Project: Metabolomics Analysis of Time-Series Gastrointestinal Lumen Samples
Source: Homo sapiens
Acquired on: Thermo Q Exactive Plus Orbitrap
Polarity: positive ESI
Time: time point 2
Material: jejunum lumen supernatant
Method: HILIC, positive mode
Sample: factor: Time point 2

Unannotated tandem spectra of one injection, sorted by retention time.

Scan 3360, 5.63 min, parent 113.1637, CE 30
69.1375[27] / 70.0655[14] / 83.7263[2] / 96.0810[9] / 113.1638[100]

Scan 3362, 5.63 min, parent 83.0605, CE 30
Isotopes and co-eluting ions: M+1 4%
56.0499[2] / 83.0605[100]

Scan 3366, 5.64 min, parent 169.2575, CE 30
81.0698[79] / 84.0447[84] / 109.0650[100]

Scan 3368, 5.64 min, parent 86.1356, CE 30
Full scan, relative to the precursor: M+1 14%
67.1127[8] / 67.1189[47] / 69.1268[16] / 69.1330[100] / 86.1356[46]

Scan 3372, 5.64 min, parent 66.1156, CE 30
62.0874[2] / 66.1156[100]

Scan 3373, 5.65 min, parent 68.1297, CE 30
66.1156[100] / 68.1297[4]

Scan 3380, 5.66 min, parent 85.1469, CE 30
66.1156[46] / 68.1297[100]

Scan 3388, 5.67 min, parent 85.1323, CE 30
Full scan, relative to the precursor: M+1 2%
66.1156[47] / 68.1297[100] / 85.1324[46]

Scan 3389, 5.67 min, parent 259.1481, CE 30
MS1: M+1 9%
77.9461[80] / 113.0226[98] / 188.1831[100] / 213.8831[90]

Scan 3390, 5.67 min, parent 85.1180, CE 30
66.1156[49] / 68.1296[100]

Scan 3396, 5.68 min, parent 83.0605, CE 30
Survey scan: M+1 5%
56.0499[2] / 83.0605[100]

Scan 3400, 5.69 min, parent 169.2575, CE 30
85.1202[100] / 104.9273[34] / 109.0651[77] / 126.0548[68]

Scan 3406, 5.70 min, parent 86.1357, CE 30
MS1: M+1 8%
67.1126[7] / 67.1189[42] / 69.1269[15] / 69.1330[100] / 86.1356[45]

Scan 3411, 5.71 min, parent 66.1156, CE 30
52.0693[1] / 66.1156[100]

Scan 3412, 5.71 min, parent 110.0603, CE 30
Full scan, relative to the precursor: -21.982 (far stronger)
82.0654[3] / 110.0603[100]

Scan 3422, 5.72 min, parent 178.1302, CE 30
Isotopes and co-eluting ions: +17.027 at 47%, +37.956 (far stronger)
61.0400[43] / 88.0219[24] / 119.0494[100]

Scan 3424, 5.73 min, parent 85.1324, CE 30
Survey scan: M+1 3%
66.1156[47] / 68.1297[100] / 85.1324[47]

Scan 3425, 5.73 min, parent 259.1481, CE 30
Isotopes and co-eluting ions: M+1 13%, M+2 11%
59.3446[74] / 115.5199[81] / 154.2753[85] / 174.9909[100] / 243.7158[85]

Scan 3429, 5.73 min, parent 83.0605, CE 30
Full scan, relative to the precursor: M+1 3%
56.0498[2] / 83.0605[100]

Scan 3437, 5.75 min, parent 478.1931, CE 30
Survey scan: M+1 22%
58.9397[11] / 67.0407[10] / 337.2726[100] / 478.1910[78]

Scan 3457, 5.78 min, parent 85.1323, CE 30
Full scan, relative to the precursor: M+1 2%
66.1156[49] / 68.1297[100] / 85.1324[47]

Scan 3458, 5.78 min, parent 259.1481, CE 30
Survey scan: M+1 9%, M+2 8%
62.1921[92] / 101.2448[95] / 115.7447[75] / 152.5020[100]

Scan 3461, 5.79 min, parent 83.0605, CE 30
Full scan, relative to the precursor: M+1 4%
56.0499[2] / 83.0605[100]

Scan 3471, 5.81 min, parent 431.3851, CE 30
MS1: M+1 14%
95.0857[100] / 157.8981[83] / 276.3007[75] / 330.3209[74]

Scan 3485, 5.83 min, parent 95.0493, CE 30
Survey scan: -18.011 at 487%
67.0543[11] / 95.0495[100]

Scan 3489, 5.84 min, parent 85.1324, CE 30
66.1156[48] / 68.1297[100] / 85.1324[46]

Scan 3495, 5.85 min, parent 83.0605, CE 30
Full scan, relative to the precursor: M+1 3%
56.0499[2] / 83.0605[100]

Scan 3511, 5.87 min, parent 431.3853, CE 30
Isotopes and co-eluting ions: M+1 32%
95.0858[100] / 272.1750[83] / 336.1268[77] / 372.2659[80]

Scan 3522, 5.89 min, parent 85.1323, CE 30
66.1156[49] / 68.1297[100] / 85.1324[43]

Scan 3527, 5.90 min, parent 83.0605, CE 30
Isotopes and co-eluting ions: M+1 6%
56.0499[2] / 83.0605[100]

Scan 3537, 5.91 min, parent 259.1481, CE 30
100.8715[27] / 134.9604[29] / 157.6912[27] / 189.5984[31] / 199.5825[100] / 233.3185[24]

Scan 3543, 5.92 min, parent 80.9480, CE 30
54.0342[60] / 80.9480[100]

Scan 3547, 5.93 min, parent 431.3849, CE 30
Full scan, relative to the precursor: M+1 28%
86.0972[62] / 95.0853[64] / 170.2164[58] / 173.1342[49] / 200.0291[100] / 237.1591[55] / 334.0138[54]

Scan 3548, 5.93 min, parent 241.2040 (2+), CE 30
58.0655[100] / 81.0700[13] / 84.0807[6] / 123.1171[29] / 140.1434[6] / 241.2041[53] / 342.2652[57] / 343.2677[5]

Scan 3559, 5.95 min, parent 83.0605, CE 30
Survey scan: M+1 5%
56.0499[2] / 83.0605[100]

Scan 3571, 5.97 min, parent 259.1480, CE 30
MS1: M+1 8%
79.2137[41] / 84.3239[40] / 89.9487[42] / 161.6375[52] / 197.7382[100]

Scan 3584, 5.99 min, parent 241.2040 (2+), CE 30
50.9181[4] / 58.0655[100] / 81.0701[13] / 94.8477[4] / 123.1171[23] / 140.1434[7] / 196.1705[4] / 241.2040[70] / 342.2653[65] / 389.4300[4]

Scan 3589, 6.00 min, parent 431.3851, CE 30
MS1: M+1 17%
95.0856[62] / 193.9770[59] / 201.2449[100] / 273.0171[57]

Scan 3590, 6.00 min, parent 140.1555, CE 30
78.0504[2] / 95.0500[3] / 96.1292[23] / 116.9717[9] / 140.1555[100]

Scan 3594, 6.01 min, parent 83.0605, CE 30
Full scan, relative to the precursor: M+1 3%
56.0499[2] / 83.0605[100]

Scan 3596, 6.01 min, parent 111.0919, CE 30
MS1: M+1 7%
70.0653[20] / 111.0919[100]

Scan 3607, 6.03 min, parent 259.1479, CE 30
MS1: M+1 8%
59.9061[76] / 62.9715[77] / 95.8798[84] / 193.8106[100]

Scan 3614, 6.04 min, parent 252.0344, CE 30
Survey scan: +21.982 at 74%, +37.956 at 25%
65.8079[4] / 69.6359[5] / 85.3415[5] / 93.9278[5] / 235.0082[100]

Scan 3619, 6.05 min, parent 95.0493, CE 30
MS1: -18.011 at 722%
67.0545[11] / 95.0494[100]

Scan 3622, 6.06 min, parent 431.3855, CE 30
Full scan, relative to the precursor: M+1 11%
52.5445[83] / 58.2037[90] / 68.6830[100] / 99.4409[81] / 104.6193[88] / 106.6666[81] / 130.4241[88] / 213.6769[95] / 268.8073[87]

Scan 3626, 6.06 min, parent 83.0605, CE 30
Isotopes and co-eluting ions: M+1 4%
56.0498[2] / 83.0605[100]

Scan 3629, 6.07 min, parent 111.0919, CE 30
70.0653[20] / 111.0919[100]

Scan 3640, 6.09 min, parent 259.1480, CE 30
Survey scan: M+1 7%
54.6278[31] / 67.5781[35] / 103.2412[30] / 197.4692[100] / 197.4887[68]

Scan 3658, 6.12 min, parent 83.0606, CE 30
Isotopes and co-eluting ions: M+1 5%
56.0499[2] / 83.0605[100]

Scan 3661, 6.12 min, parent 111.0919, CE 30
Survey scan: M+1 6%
70.0653[23] / 111.0919[100]

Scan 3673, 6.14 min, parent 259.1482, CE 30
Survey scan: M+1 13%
119.1047[91] / 135.9008[100] / 156.0896[86] / 222.7480[91]

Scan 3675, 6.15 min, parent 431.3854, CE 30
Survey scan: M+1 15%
54.9316[28] / 56.9041[27] / 95.0855[36] / 120.0808[100] / 250.0968[30] / 357.4155[28]

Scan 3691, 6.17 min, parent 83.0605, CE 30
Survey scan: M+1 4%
56.0499[2] / 83.0605[100]

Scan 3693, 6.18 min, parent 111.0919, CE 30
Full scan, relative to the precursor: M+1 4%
70.0653[22] / 111.0919[100]

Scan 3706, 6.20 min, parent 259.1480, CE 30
50.6799[37] / 72.0588[47] / 103.4747[42] / 103.9412[42] / 199.5697[100] / 199.5891[77] / 237.0711[49]

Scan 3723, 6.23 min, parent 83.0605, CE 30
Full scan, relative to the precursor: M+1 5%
56.0499[2] / 83.0605[100]

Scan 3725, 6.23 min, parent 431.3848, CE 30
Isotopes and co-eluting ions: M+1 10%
51.0867[93] / 52.2432[92] / 56.0276[91] / 59.6793[88] / 67.3680[93] / 180.8324[100]

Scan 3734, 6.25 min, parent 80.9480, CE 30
54.0342[34] / 80.9478[100]

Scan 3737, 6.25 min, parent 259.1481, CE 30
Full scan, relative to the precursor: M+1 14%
81.9738[79] / 94.9918[74] / 138.9208[83] / 192.7769[100]

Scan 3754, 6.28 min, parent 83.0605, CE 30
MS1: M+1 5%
56.0500[2] / 83.0605[100]
